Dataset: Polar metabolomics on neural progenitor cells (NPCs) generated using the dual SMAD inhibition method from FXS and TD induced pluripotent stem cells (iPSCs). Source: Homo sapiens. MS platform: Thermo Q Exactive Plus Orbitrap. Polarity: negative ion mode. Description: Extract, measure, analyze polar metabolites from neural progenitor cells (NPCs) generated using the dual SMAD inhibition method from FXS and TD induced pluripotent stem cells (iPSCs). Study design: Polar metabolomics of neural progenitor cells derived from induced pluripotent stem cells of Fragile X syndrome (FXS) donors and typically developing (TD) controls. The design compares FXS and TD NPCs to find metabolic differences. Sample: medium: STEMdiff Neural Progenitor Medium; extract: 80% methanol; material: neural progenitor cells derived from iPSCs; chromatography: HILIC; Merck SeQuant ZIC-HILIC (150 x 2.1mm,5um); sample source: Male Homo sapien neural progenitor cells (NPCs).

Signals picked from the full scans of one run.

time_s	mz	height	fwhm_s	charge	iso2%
804	258.921	2.3e5	9	-	-
804	254.105	2.1e5	3	-	-
804	242.068	2.1e5	10	-	-
804	239.069	2.1e5	6	-	-
804	187.098	2.0e5	24	-	-
804	175.025	2.0e5	9	-	-
804	204.052	1.8e5	19	-	-
804	131.043	1.8e5	36	-	-
804	192.041	1.8e5	11	-	-
804	199.098	1.7e5	54	-	-
804	279.100	1.7e5	4	-	-
804	265.085	1.7e5	4	-	-
804	283.095	1.7e5	10	-	-
804	166.025	1.7e5	7	-	-
804	181.051	1.7e5	6	-	-
804	188.046	1.6e5	20	-	-
804	189.089	1.6e5	27	-	-
804	201.041	1.6e5	13	-	-
804	219.052	1.6e5	6	-	-
804	226.110	1.6e5	5	-	-
804	163.069	1.6e5	10	-	-
804	214.109	1.5e5	9	-	-
804	110.071	1.5e5	7	-	-
804	256.095	1.5e5	10	-	-
804	107.060	1.5e5	20	-	-
804	228.053	1.5e5	4	-	-
804	287.090	1.5e5	4	-	-
804	310.106	1.4e5	4	-	-
804	161.035	1.4e5	7	-	-
804	278.116	1.4e5	10	-	-
804	253.121	1.3e5	6	-	-
804	246.063	1.3e5	4	-	-
804	165.030	1.3e5	14	-	-
804	250.094	1.3e5	4	-	-
805	116.927	8.5e5	79	-	-
805	151.070	1.8e5	13	-	-
806	126.055	1.3e5	17	-	-
808	90.026	1.3e5	22	-	-
808	140.034	1.3e5	7	-	-
809	96.019	1.3e5	13	-	-
809	164.071	1.3e5	14	-	-
812	176.065	2.3e5	24	-	-
812	123.066	2.0e5	59	-	-
812	192.052	1.5e5	6	-	-
812	142.061	1.4e5	10	-	-
812	154.025	1.4e5	9	-	-
812	124.059	1.4e5	10	-	-
812	87.019	1.3e5	14	-	-
812	148.070	1.3e5	7	-	-
814	136.961	1.3e5	16	-	-
815	172.969	1.4e5	32	-	-
816	112.936	5.5e5	11	-	-
816	112.984	1.9e5	56	-	-
816	83.032	1.3e5	9	-	-
818	118.950	1.8e5	112	-	-
821	117.020	7.4e5	7	-	-
821	166.025	1.8e5	11	-	-
821	185.111	1.3e5	20	-	-
822	201.041	1.7e5	6	-	-
822	160.070	1.7e5	64	-	-
822	131.060	1.6e5	9	-	-
822	188.082	1.6e5	6	-	-
822	199.098	1.6e5	37	-	-
826	182.963	1.3e5	32	-	-
828	155.045	4.2e5	30	-	-
828	181.072	2.9e5	16	-	-
828	99.055	2.4e5	32	-	-
828	197.083	2.4e5	32	-	-
828	259.095	2.3e5	36	-	-
828	158.054	2.2e5	17	-	-
828	149.082	2.2e5	32	-	-
828	134.054	2.1e5	20	-	-
828	231.089	2.0e5	30	-	-
828	192.088	1.9e5	17	-	-
828	142.061	1.9e5	7	-	-
828	245.079	1.9e5	29	-	-
828	96.019	1.8e5	17	-	-
828	248.079	1.6e5	36	-	-
828	228.053	1.6e5	4	-	-
828	130.050	1.6e5	23	-	-
828	280.096	1.5e5	45	-	-
828	82.048	1.4e5	6	-	-
828	146.024	1.3e5	6	-	-
828	244.121	1.3e5	40	-	-
829	160.062	7.7e5	30	-	-
829	104.024	5.4e5	13	-	-
829	123.030	4.9e5	30	-	-
829	97.003	4.7e5	30	-	-
829	182.056	4.3e5	30	-	-
829	168.041	4.2e5	30	-	-
829	100.003	4.1e5	59	-	-
829	76.987	3.7e5	11	-	-
829	180.041	3.4e5	30	-	-
829	127.014	3.1e5	30	-	-
829	192.077	3.0e5	36	-	-
829	207.052	2.2e5	32	-	-
829	121.003	2.2e5	10	-	-
829	106.043	2.1e5	9	-	-
829	165.066	1.8e5	32	-	-
829	149.071	1.6e5	30	-	-
829	179.093	1.5e5	10	-	-
829	189.089	1.5e5	11	-	-
829	112.998	1.3e5	9	-	-
829	71.012	1.3e5	24	-	-
829	124.059	1.3e5	6	-	-
831	123.019	1.1e6	30	-	-
831	135.030	1.0e6	30	-	-
831	98.035	7.2e5	30	-	-
831	137.046	6.7e5	19	-	-
831	127.050	6.5e5	36	-	-
831	84.019	6.0e5	14	-	-
831	115.014	5.5e5	14	-	-
831	76.003	4.9e5	30	-	-
831	226.073	4.7e5	30	-	-
831	79.029	4.6e5	11	-	-
831	109.003	4.5e5	11	-	-
831	72.992	4.3e5	10	-	-
831	137.054	4.0e5	29	-	-
831	94.040	3.7e5	30	-	-
831	156.041	3.4e5	30	-	-
831	167.056	3.3e5	30	-	-
831	129.029	3.2e5	30	-	-
831	85.003	3.1e5	11	-	-
831	126.018	3.0e5	60	-	-
831	215.068	3.0e5	19	-	-
831	124.014	3.0e5	36	-	-
831	139.014	2.9e5	32	-	-
831	154.025	2.4e5	13	-	-
831	216.052	2.4e5	30	-	-
831	137.071	2.3e5	50	-	-
831	153.041	2.3e5	9	-	-
831	151.070	2.2e5	30	-	-
831	166.025	2.2e5	29	-	-
831	107.060	2.1e5	30	-	-
831	85.039	2.1e5	30	-	-
831	188.065	1.9e5	11	-	-
831	175.025	1.8e5	16	-	-
831	186.041	1.8e5	17	-	-
831	221.104	1.8e5	30	-	-
831	102.018	1.8e5	50	-	-
831	148.070	1.7e5	14	-	-
831	223.083	1.6e5	30	-	-
831	80.024	1.5e5	7	-	-
831	87.019	1.5e5	7	-	-
831	93.019	1.4e5	11	-	-
831	276.932	1.4e5	66	-	-
831	126.055	1.3e5	16	-	-
831	254.080	1.3e5	10	-	-
832	106.036	2.2e5	13	-	-
834	223.074	2.5e5	19	-	-
834	188.046	2.5e5	23	-	-
834	122.054	2.1e5	29	-	-
834	190.081	1.9e5	9	-	-
834	219.052	1.7e5	7	-	-
834	92.013	1.7e5	23	-	-
834	206.057	1.6e5	23	-	-
834	156.942	1.5e5	43	-	-
834	204.077	1.4e5	16	-	-
834	294.112	1.3e5	59	-	-
835	143.035	3.7e5	30	-	-
835	160.070	2.1e5	30	-	-
835	192.041	1.9e5	22	-	-
835	163.025	1.8e5	11	-	-
835	83.032	1.5e5	30	-	-
835	181.051	1.5e5	14	-	-
835	203.068	1.3e5	6	-	-
838	176.093	1.4e5	11	-	-
838	131.060	1.3e5	10	-	-
838	298.914	1.3e5	166	-	-
841	117.020	4.6e5	6	-	-
841	115.029	3.0e5	39	-	-
841	164.071	1.8e5	10	-	-
841	113.023	1.6e5	32	-	-
841	133.013	1.3e5	11	-	-
844	111.007	1.5e5	11	-	-
845	198.954	1.9e5	207	-	-
847	270.111	1.5e5	32	-	-
847	174.086	1.3e5	6	-	-
847	236.079	1.3e5	16	-	-
848	138.030	9.8e5	30	-	-
848	205.073	8.5e5	30	-	-
848	178.061	8.4e5	30	-	-
848	179.057	7.4e5	30	-	-
848	193.072	7.0e5	12	-	-
848	162.030	5.6e5	10	-	-
848	199.062	5.5e5	12	-	-
848	218.068	4.8e5	32	-	-
848	243.100	4.7e5	29	1	-
848	229.084	4.6e5	30	-	-
848	153.030	4.2e5	40	-	-
848	141.029	4.2e5	30	-	-
848	230.068	4.1e5	30	-	-
848	185.046	4.1e5	32	-	-
848	230.105	4.0e5	16	1	-
848	126.030	3.9e5	32	-	-
848	148.062	3.6e5	30	-	-
848	220.084	3.6e5	9	-	-
848	219.088	3.6e5	30	-	-
848	244.084	3.5e5	15	-	-
848	240.089	3.3e5	36	-	-
